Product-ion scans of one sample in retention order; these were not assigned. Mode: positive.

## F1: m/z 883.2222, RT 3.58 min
++++ over 50% | 177.0546 / 207.0654
+++ 15 to 50% | 109.0298 / 127.0405 / 145.0304 / 146.0602 / 147.0458 / 162.0572 / 181.0516 / 190.0527 / 883.2201
++ 4 to 15% | 81.0342 / 131.0501 / 174.0566 / 175.0404 / 178.0602 / 213.1293 / 595.1498

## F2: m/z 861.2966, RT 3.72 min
++++ over 50% | 175.0368
+++ 15 to 50% | 177.0546 / 207.0654 / 861.2924
++ 4 to 15% | 127.0406 / 130.0652 / 147.0445 / 162.0571 / 176.0403 / 205.0474 / 453.1519 / 483.1728
+ up to 4% | 439.1433 / 440.1508 / 454.1640 / 636.2230 / 637.2358

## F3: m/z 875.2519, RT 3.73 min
++++ over 50% | 205.0473
+++ 15 to 50% | 177.0547
++ 4 to 15% | 137.0597 / 145.0285 / 167.0702 / 178.0584 / 206.0507 / 291.1334 / 650.2000 / 651.2042
+ up to 4% | 181.0495

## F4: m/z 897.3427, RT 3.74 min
++++ over 50% | 463.1839
+++ 15 to 50% | 147.0442 / 287.1362 / 464.1872 / 897.3419
++ 4 to 15% | 106.0264 / 109.0286 / 137.0686 / 162.0570 / 177.0569 / 204.1023 / 242.0788 / 243.0855 / 256.0944
+ up to 4% | 127.0407 / 203.1205 / 207.0685 / 288.1447

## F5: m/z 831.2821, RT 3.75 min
++++ over 50% | 175.0367
+++ 15 to 50% | 177.0546 / 205.0479 / 831.2798
++ 4 to 15% | 109.0295 / 127.0399 / 145.0299 / 146.0620 / 147.0458 / 162.0576 / 176.0426 / 207.0674 / 439.1437 / 453.1600 / 454.1619
+ up to 4% | 81.0342 / 440.1483 / 636.2286

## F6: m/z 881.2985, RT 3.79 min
++++ over 50% | 177.0547
+++ 15 to 50% | 145.0286 / 178.0583 / 207.0653 / 351.0869 / 463.1833
++ 4 to 15% | 175.0414 / 265.1545 / 266.1620 / 291.1336 / 292.1421 / 325.1063 / 326.1096 / 352.0894 / 439.1863 / 440.1905 / 464.1853 / 704.3380

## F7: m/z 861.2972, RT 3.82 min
++++ over 50% | 175.0368
+++ 15 to 50% | 177.0547 / 861.2946
++ 4 to 15% | 147.0460 / 162.0556 / 176.0434 / 178.0604 / 205.0503 / 207.0658 / 439.1388 / 453.1526
+ up to 4% | 127.0403 / 137.0613 / 145.0296 / 146.0616 / 190.0514 / 204.1044 / 483.1725

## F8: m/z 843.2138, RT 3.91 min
++++ over 50% | 177.0546
+++ 15 to 50% | 145.0289 / 178.0585 / 343.0778
++ 4 to 15% | 81.0705 / 127.0400 / 147.0456 / 162.0571 / 207.0670 / 213.0563 / 213.1293 / 335.0973 / 353.1044 / 367.1233 / 597.1642
+ up to 4% | 146.0616 / 175.0410 / 199.0385

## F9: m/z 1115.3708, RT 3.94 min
++++ over 50% | 205.0471 / 677.2220
+++ 15 to 50% | 146.0620 / 162.0573 / 177.0573 / 453.1598 / 678.2396
++ 4 to 15% | 109.0291 / 127.0402 / 147.0454 / 204.0420 / 204.1047 / 207.0681 / 213.1296 / 217.0496 / 452.1541 / 890.3120 / 891.3168

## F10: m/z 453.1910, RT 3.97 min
++++ over 50% | 453.1890
++ 4 to 15% | 177.0565 / 413.2663
+ up to 4% | 89.0608 / 107.0867 / 147.0454 / 147.1180 / 161.0614 / 177.0419 / 178.0647 / 193.0883 / 303.1319

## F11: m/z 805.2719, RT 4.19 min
++++ over 50% | 147.0441 / 181.0496
+++ 15 to 50% | 397.1281 / 415.1392
++ 4 to 15% | 91.0548 / 119.0491 / 146.9839 / 148.0497 / 167.0706 / 177.0548 / 182.0556 / 207.0680 / 217.0881 / 233.0844 / 235.0957 / 365.1073 / 371.1194 / 385.1358

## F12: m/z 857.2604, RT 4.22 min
++++ over 50% | 205.0473 / 230.0549 / 283.0193 / 423.1046 / 457.1458 / 857.2568
+++ 15 to 50% | 177.0549 / 424.1172 / 456.1413 / 458.1525
++ 4 to 15% | 109.0292 / 147.0461 / 172.0516 / 203.0347 / 204.0413 / 216.0417 / 577.1776 / 840.2711

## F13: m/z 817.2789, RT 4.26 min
++++ over 50% | 177.0547
+++ 15 to 50% | 145.0304 / 181.0500
++ 4 to 15% | 85.0291 / 117.0345 / 147.0459 / 167.0711 / 178.0610 / 401.1316

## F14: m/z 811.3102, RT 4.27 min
++++ over 50% | 147.0442
+++ 15 to 50% | 177.0547 / 181.0498 / 371.1131
++ 4 to 15% | 119.0503 / 145.0304 / 148.0493
+ up to 4% | 91.0546 / 401.1277 / 665.2759

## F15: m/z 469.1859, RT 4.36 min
++++ over 50% | 469.1833
+++ 15 to 50% | 140.0701
++ 4 to 15% | 147.0456
+ up to 4% | 95.0860 / 109.9630 / 300.9223 / 308.7213

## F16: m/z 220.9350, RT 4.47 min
++++ over 50% | 90.9767 / 119.0493 / 178.1227
+++ 15 to 50% | 91.0551 / 135.0455 / 163.0392 / 163.0774 / 176.1432
++ 4 to 15% | 111.9696 / 121.0896 / 139.9646 / 180.0673
+ up to 4% | 105.0712 / 149.0246 / 199.9977

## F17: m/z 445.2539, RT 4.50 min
++++ over 50% | 133.0648 / 188.1434
+++ 15 to 50% | 105.0699
++ 4 to 15% | 119.0870 / 161.1345 / 171.1189 / 189.1467 / 279.1269 / 368.2079
+ up to 4% | 143.0867

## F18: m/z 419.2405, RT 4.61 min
++++ over 50% | 419.2405
+++ 15 to 50% | 345.1474 / 360.1709 / 402.1816
++ 4 to 15% | 90.9776 / 361.1804
+ up to 4% | 80.9487 / 131.0503 / 148.1967 / 149.0256 / 171.0818 / 220.9367 / 265.1244 / 282.9061 / 346.1553 / 350.8990 / 359.1698 / 403.1860

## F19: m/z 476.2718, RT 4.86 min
++++ over 50% | 306.2787
+++ 15 to 50% | 119.0856
++ 4 to 15% | 81.0701 / 95.0855 / 135.0805 / 335.2583 / 437.1936
+ up to 4% | 107.0858 / 336.2612

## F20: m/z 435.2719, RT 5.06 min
++++ over 50% | 417.2618 / 435.2711
+++ 15 to 50% | 418.2634
++ 4 to 15% | 185.0810 / 405.1743
+ up to 4% | 95.0866 / 417.2097

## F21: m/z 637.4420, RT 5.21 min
++++ over 50% | 341.2068
+++ 15 to 50% | 342.2103
++ 4 to 15% | 323.1959

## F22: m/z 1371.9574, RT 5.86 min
++++ over 50% | 495.2657 / 551.3282 / 663.4539
+++ 15 to 50% | 383.1405 / 439.2032 / 440.2066 / 496.2692 / 552.3310 / 607.3913 / 608.3947 / 664.4572
++ 4 to 15% | 384.1443 / 497.2730 / 553.3346 / 575.5032 / 609.3983 / 665.4601 / 709.4989

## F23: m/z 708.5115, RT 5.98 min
++++ over 50% | 439.2036 / 495.2662
+++ 15 to 50% | 134.9819 / 383.1411 / 440.2070 / 496.2694 / 551.3289 / 552.3323 / 607.3916 / 608.3950 / 663.4542 / 664.4582
++ 4 to 15% | 327.0777 / 384.1445 / 497.2727 / 553.3361 / 597.4857 / 609.3998

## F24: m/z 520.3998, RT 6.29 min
++++ over 50% | 250.1438 / 520.4006
+++ 15 to 50% | 191.1069 / 232.1370 / 251.1514 / 278.1384
++ 4 to 15% | 149.0967 / 190.1230 / 208.1360 / 250.1206 / 279.1462 / 296.1541 / 408.2815
+ up to 4% | 163.1136

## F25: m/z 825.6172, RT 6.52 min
++++ over 50% | 334.1647
+++ 15 to 50% | 260.1642 / 262.2525 / 288.1588 / 306.1697 / 335.1678 / 352.1760
++ 4 to 15% | 197.0818 / 233.1553 / 242.1579 / 270.1485 / 307.1795 / 316.1535 / 353.1851 / 628.6148 / 825.6069
+ up to 4% | 261.1501

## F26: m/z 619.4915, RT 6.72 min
++++ over 50% | 335.2192 / 619.4922
+++ 15 to 50% | 195.0993 / 235.1307 / 336.2251
++ 4 to 15% | 81.0709 / 95.0856 / 135.1183 / 196.1042 / 236.1366 / 346.1888 / 364.1954
+ up to 4% | 83.0863

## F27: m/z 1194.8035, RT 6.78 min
++++ over 50% | 219.1745
+++ 15 to 50% | 107.0492 / 163.1118 / 220.1779 / 563.2277 / 564.2313 / 619.2903 / 675.3527
++ 4 to 15% | 83.0493 / 149.0597 / 205.1223 / 415.1759 / 620.2941 / 676.3561 / 729.2903 / 730.2930 / 731.4136 / 732.4184

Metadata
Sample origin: Zea mays with Bacillus subtilis
Mass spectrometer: Q-Exactive
Preparation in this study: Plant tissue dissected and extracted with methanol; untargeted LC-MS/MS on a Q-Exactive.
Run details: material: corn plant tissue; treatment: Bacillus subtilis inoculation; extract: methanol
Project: Corn-Bacillus Interaction V
Accession: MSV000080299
